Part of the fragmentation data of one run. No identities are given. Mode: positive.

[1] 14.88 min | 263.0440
strong (>30%): 245.2099
medium (5-30%): 207.0893 177.1508 175.1809 165.1982 149.1616 137.1060 123.0596 108.9852
weak (<5%): 171.1037 169.1324 163.1748 151.0202 119.1364 81.1132

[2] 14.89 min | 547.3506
strong (>30%): 487.3074
medium (5-30%): 538.5527 530.4979 529.3834 488.4351
weak (<5%): 517.1347 515.1188 511.1641 491.2386 464.8540 449.7054 441.1099 431.3071 297.1848 184.9983 184.0527

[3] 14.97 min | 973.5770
strong (>30%): 431.2285 375.1679
medium (5-30%): 319.1050
weak (<5%): 487.2902 263.0439

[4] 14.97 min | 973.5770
strong (>30%): 487.2653 431.2241 375.1318
medium (5-30%): 319.0893 263.0434
weak (<5%): 488.0703

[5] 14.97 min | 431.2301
strong (>30%): 375.1679 319.1056
medium (5-30%): 263.0439 98.9833
weak (<5%): 431.2333 210.9476 208.9510

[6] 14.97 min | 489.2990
strong (>30%): 377.1736 376.1710
medium (5-30%): 433.2342 375.1661 321.1107 320.1091
weak (<5%): 476.5087 460.2602 432.2358 431.2203 420.3480 357.1378 322.9021 319.1028 208.2138 202.1506 201.9607

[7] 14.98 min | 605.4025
strong (>30%): 135.1152 121.0997 109.1001 97.1001 95.0846
medium (5-30%): 563.2166 549.1685 547.2328 545.2089 509.2656 432.2224 431.2199 376.1711 289.2458 267.2659 265.2493 247.2395 165.1615 163.1473 155.0094 151.1460 149.1302 137.1306 123.1154 118.0846 111.1157 107.0845 93.0688

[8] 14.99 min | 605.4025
strong (>30%): 547.3795
medium (5-30%): 587.3740 562.3768 546.3509 545.3392 509.3456 363.3271 265.2441
weak (<5%): 588.7054 573.4060 564.0481 549.3530 548.3821 531.4626 529.7536 513.3430 488.4956 443.2780 321.3335 289.2183 267.2687 249.2965 247.2812 187.0865 137.0308

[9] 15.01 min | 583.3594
strong (>30%): 525.2932
medium (5-30%): 583.3596 574.8301 566.3636 565.4852 473.3653 449.3237
weak (<5%): 563.4258 540.2175 527.2344 523.3914 522.6459 510.3954 509.3584 498.1607 488.3328 487.3847 453.3379 436.4216 429.4173 409.3970 385.2935 383.1967 380.1134 341.3989 319.2107 305.2635 285.0213

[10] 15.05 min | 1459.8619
strong (>30%): 1384.3846 1370.4943 1348.8140 1280.0377 1133.6554 1123.5211 1109.5664 1039.6770 773.2932 751.3135 671.3657 532.3081
medium (5-30%): 1423.7888 515.2397 467.0131 319.3564

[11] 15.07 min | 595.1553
strong (>30%): 565.2462 539.1805 335.1712
medium (5-30%): 577.1893 566.1913 540.1440 509.1943 483.1075 449.3985 389.0129 279.1508 271.1768
weak (<5%): 586.2446 578.4273 553.6208 550.3715 549.5665 536.4888 463.4487 453.2856 435.4259 417.7462 407.1488 336.0139 281.2350 243.1520 215.1688 213.2126

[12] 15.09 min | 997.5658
strong (>30%): 511.3876 510.3250 509.4062
medium (5-30%): 997.5665 980.5723 961.4104 953.3510 938.5320 857.4288 827.4657 811.6602 531.4479
weak (<5%): 979.9169 970.0140 968.7998 941.6232 925.6045 908.5260 898.3900 896.4370 877.2518 677.6116 659.6758 604.3914 595.6539 549.1274 532.2355 298.2325

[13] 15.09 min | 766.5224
strong (>30%): 291.2286 247.2027 133.0844
medium (5-30%): 273.2182 209.1140 177.1098 175.0947 165.0889 163.1095 149.0940 147.0788 131.0689 121.0634
weak (<5%): 668.4638 531.2562 375.1555 335.2560 317.2446 289.2488 245.1851 221.1371 211.1306 193.1193 191.1039 184.0711 167.1044 135.0791 117.0896

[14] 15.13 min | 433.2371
strong (>30%): 377.1741 322.9923 320.9170
medium (5-30%): 433.2330 376.2780 324.0481 321.9470 318.9558 279.1739 210.9617 208.9546
weak (<5%): 415.3890 378.1370 335.3710 319.9095 245.0187 223.1068 215.1425 213.0521 175.0159 159.1461

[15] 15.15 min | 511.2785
strong (>30%): 493.2673 455.2001 454.2902 371.2117
medium (5-30%): 502.9240 494.2673 484.8176 476.4696 475.0669 467.3687 465.3608 453.0397 451.1490 437.8278 433.4218 422.3455 411.2926 405.2701 391.1887 379.2512 325.1682 321.3300 310.0898 305.0259 265.1779 257.2917 225.1996 171.0847

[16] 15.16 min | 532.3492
strong (>30%): 431.2294 375.1679
medium (5-30%): 532.3459 487.2910
weak (<5%): 319.1043

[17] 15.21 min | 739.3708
strong (>30%): 545.3843
medium (5-30%): 722.5184 721.4447 641.6371 253.0754
weak (<5%): 734.1077 709.5480 703.8983 695.2703 681.4170 678.8502 676.1135 666.2468 659.6653 654.0900 650.3033 622.6957 618.4081 609.5259 607.8475 546.7193 539.1803 531.2588 511.2306 441.3634 401.0282 398.9386 337.2622

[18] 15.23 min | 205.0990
strong (>30%): 203.1177 202.0802 187.1294 163.9985 149.0844 121.1193
medium (5-30%): 201.0368 199.9677 162.9977 161.1562 145.0981 135.0208 117.1031

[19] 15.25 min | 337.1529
strong (>30%): 319.3013
medium (5-30%): 328.0134 320.3252 309.2718 301.3453 293.1523 281.3258 277.1762 259.2536 235.1320 231.1489
weak (<5%): 295.1634 291.3198 283.1856 254.8831 253.2419 249.1033 237.1175 234.1707 233.0120 219.0835 217.1570 197.1465 168.2126 167.0573 151.0198 144.9911 109.1041

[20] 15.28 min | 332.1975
strong (>30%): 290.2444
medium (5-30%): 248.1980 240.2632 151.0469 136.1107 119.0842 100.0442 91.0532 90.0542
weak (<5%): 124.8597

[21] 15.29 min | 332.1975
strong (>30%): 314.2643 297.1268 290.2775 219.1053
medium (5-30%): 315.2162 302.1853 296.1198 294.1185 290.9771 287.1299 275.9857 272.0992 261.0475 256.1623 254.9122 246.9367 237.1591 211.1324 164.1079
weak (<5%): 327.0381 303.3644 284.2104 274.8678 273.0986 220.1190 204.1901 135.9756 119.0157

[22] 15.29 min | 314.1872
strong (>30%): 255.8870 219.1142 193.0990 105.0324 91.0532
medium (5-30%): 282.9742 278.0476 274.9649 263.0321 222.2077 212.9044 195.8321 151.8672 117.0679 94.0066 92.0563

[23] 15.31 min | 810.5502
strong (>30%): 291.2284 247.2026 207.9954 133.0844
medium (5-30%): 625.5087 603.5255 273.2172 191.1045 177.1099 175.0944 165.0889 163.1094 149.0944 147.0787 131.0686 121.0634 120.9648
weak (<5%): 289.2492 261.2152 211.1286 209.1149 193.1203 184.0708 175.1107 167.1036 135.0789 117.0896 110.0204

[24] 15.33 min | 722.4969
strong (>30%): 291.2284 247.2026 147.0786 133.0844 121.0634
medium (5-30%): 184.0709 177.1100 165.0890 163.1095 149.0945 135.0788 131.0686
weak (<5%): 648.1885 289.2481 273.2192 261.2175 209.1154 193.1208 191.1049 189.1259 175.0951 167.1042 163.0729 119.0843 119.0480 117.0895 93.0686 91.0531

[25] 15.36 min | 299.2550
strong (>30%): 281.1781 221.0557 220.0342
medium (5-30%): 253.2666 239.1233 219.2112 207.0331 206.1830 199.0835 195.1485 183.0800 182.1319 168.1003
weak (<5%): 288.0272 263.2703 255.0952 243.0459 241.1783 194.1032 193.1817 181.0974 172.9872 167.0639 159.0697 142.8827 142.0965 105.1149 91.1167

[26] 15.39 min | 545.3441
strong (>30%): 528.3080 527.2791
medium (5-30%): 513.4329 512.5008 509.3287 507.8616 503.2020 487.5027 486.3068 485.2551 483.0575 458.2503 447.3257 439.4197 435.5099 427.1083 406.4453 369.2317 327.2364 323.3138 312.2250 288.2598 254.0854 215.1347 213.0221 195.2385 188.1946 184.1509

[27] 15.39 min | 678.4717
strong (>30%): 291.2284 247.2027 133.0844
medium (5-30%): 273.2173 209.1147 191.1043 177.1099 165.0890 149.0941 147.0787 131.0686 121.0634
weak (<5%): 335.2527 317.2438 299.1823 289.2492 245.1870 235.1295 221.1361 211.1311 193.1198 184.0709 175.0939 167.1039 163.1096 135.0790 117.0896 93.0691

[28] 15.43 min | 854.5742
strong (>30%): 291.2284 247.2025 133.0843
medium (5-30%): 767.4491 669.4638 289.2480 273.2175 191.1041 184.0714 177.1102 165.0892 163.1091 149.0943 147.0788 131.0684 121.0635
weak (<5%): 754.9815 519.8649 375.1522 211.1317 209.1135 207.9952 193.1187 175.0954 168.1375 152.9043 135.0786 117.0895

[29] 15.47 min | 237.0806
strong (>30%): 195.0338 116.9668
medium (5-30%): 237.0808 134.9771
weak (<5%): 152.9874 105.0324

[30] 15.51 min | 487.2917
strong (>30%): 375.1678
medium (5-30%): 431.2293 319.1056
weak (<5%): 263.0433

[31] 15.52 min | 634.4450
strong (>30%): 291.2285 247.2027 133.0844
medium (5-30%): 335.2550 273.2178 209.1146 191.1036 177.1100 165.0890 147.0788 131.0686 121.0634
weak (<5%): 491.2795 433.7539 317.2449 289.2485 255.1547 221.1375 211.1311 193.1201 175.0941 167.1041 163.1095 149.0944 135.0791 109.1001 97.0995 95.0843

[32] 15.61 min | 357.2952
strong (>30%): 316.8543 267.9645 115.0376
medium (5-30%): 341.0141 326.8496 287.0031 227.9227 219.1146 217.0981 133.0634 117.0688 105.0693 105.0324 91.0531
weak (<5%): 321.2297 311.6669 309.1021 301.1185 298.8430 268.9922 249.1414 237.9179 237.1273 186.0288 162.8075 106.1253

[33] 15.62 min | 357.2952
strong (>30%): 339.2438 245.1701 115.0488
medium (5-30%): 341.0699 340.3587 321.2799 301.0373 265.2565 227.1341 216.9680 133.0286 113.0693
weak (<5%): 347.9003 329.2185 316.9476 315.1653 313.0289 311.2893 291.1913 278.9523 257.1188 237.1394 228.2319 226.2284 221.0149 193.0635 150.1048 71.0912

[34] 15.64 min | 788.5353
strong (>30%): 603.5250 184.0710
medium (5-30%): 743.6721 459.4097 424.8360 383.1254 253.3149 229.1397 149.8876 129.8986
weak (<5%): 714.3976 112.9511

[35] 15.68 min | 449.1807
strong (>30%): 242.9538
medium (5-30%): 417.1476 393.1592 146.9617
weak (<5%): 431.4291 430.7621 418.9265 389.1971 361.1711 313.3102 299.0129 237.1852 212.9991 211.0458 164.9977 151.0539

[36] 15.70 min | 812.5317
strong (>30%): 795.5730 725.5175 714.5844 627.6362 605.7081 207.9406
medium (5-30%): 796.2573 794.4932 754.5067 732.4731 727.1732 645.6259 454.3584
weak (<5%): 803.6541 777.5537 776.7587 768.3781 753.3481 738.7805 715.2389 644.5425 640.7003 624.3316 598.3848 548.5176 463.3169 370.1900 344.2435

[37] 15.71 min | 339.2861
strong (>30%): 339.2852
medium (5-30%): 321.2751 265.2495 247.2396 219.1140 151.1462 149.1306 135.1151 123.1155 121.0998 111.1156 109.1000 107.0844 105.0324 97.1001 95.0845 93.0689
weak (<5%): 191.1771 177.1614 165.1616 163.1462 153.1252 139.1101 137.1310 125.0947 111.0792 97.0638 91.0531

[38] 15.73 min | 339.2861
strong (>30%): 321.2784 265.1284
medium (5-30%): 339.2816 311.2757 303.2162 283.0479 275.3018 247.2602 193.1549 151.1749 149.1395 135.1378
weak (<5%): 322.3009 307.2723 293.1565 223.1695 218.9654 209.1827 201.1738 197.1731 181.1576 177.0734 167.1261 165.0628 163.2092 123.1078 121.0833 109.1253

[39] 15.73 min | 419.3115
strong (>30%): 149.0216
medium (5-30%): 419.3070 345.2042 325.8018 257.9280 246.9582 205.0989 133.0822 129.0689 117.0683 91.0534
weak (<5%): 235.2629

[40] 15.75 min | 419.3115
strong (>30%): 401.2680 293.1798 275.0316 127.0346
medium (5-30%): 410.9156 402.2532 359.2899 345.2000 341.1933 265.2139 149.0420
weak (<5%): 387.2257 384.3161 383.2152 375.9340 373.1154 369.2538 361.3171 343.1671 337.2033 321.2996 306.1559 299.0971 291.1723 247.1243 237.1449 214.0882 167.9020

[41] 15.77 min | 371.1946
strong (>30%): 259.1037 214.9963 158.9624
medium (5-30%): 355.0274 353.1281 328.9991 315.0675 241.1016 211.0430 165.0282 146.9557 129.0252
weak (<5%): 354.3669 311.1119 294.9540 283.0741 271.0212 267.0327 265.1290 195.0258 111.0778 101.0574 83.0305

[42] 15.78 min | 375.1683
strong (>30%): 375.1679 319.1057 263.0439

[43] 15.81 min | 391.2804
strong (>30%): 149.0215
medium (5-30%): 335.0404 179.0447 167.0321 161.0342
weak (<5%): 241.0592 133.0849

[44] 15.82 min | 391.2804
strong (>30%): 279.1495 148.9768
medium (5-30%): 373.3380 335.1013 260.9930 195.1263 167.0322 113.0647
weak (<5%): 363.1053 355.3734 349.1628 347.2882 346.1677 333.2746 331.3256 329.2303 313.3535 304.2589 303.1102 285.2610 272.2205 270.2201 269.1962 251.1210 177.0705 155.0307 133.0063 89.1190

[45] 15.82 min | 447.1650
strong (>30%): 391.1025 335.0405 161.0343
medium (5-30%): 447.1634 259.0099 241.0594 179.0446
weak (<5%): 239.0417 231.0759 193.0989 175.0133 149.0341 147.1149 147.0177

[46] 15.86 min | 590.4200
strong (>30%): 291.2286 247.2028 165.0890 133.0845
medium (5-30%): 549.2109 335.2545 273.2178 209.1147 177.1099 149.0944 147.0787 121.0635 103.0604
weak (<5%): 567.2237 532.2579 503.2050 447.2543 427.2995 359.2029 289.2482 221.1353 191.1040 175.0940 167.1042 163.1095 146.9803 131.0686 103.0851

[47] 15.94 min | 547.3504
strong (>30%): 530.3781
medium (5-30%): 529.3804 487.3368
weak (<5%): 531.7539 515.0278 502.2059 491.1041 488.4169 465.2719 462.1126 460.3693 459.3930 442.3293 411.3473 360.0219 336.3709 208.9763 207.9528 184.0771

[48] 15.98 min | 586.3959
strong (>30%): 569.4298 526.2322 487.3580
medium (5-30%): 568.4494 545.3400 527.3617 525.2348 431.2454
weak (<5%): 578.4770 570.2375 567.7943 551.4493 547.2871 546.4604 543.8064 530.3933 529.2117 528.3405 513.2335 505.0818 488.3496 464.6857 460.6866 440.3946 415.1442 413.3194 358.2307 261.1775

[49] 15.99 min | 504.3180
strong (>30%): 431.2294 375.1673
medium (5-30%): 487.2912 319.1051

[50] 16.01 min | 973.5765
strong (>30%): 431.2294 375.1681
medium (5-30%): 487.2911 319.1057
weak (<5%): 263.0439

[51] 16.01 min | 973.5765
strong (>30%): 487.2725 431.1975 375.1502
medium (5-30%): 319.0908
weak (<5%): 262.9935

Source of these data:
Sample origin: Homo sapiens
MS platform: LTQ Orbitrap Velos
Material: cultured lung cells, lipid extract
Time: 36 h
Strain: Calu-3
Method: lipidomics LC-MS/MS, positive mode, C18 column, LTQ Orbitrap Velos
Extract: MPLEx chloroform/methanol, organic phase (lipids)
Treatment: pandemic H1N1 influenza virus (Cal04)
Dataset: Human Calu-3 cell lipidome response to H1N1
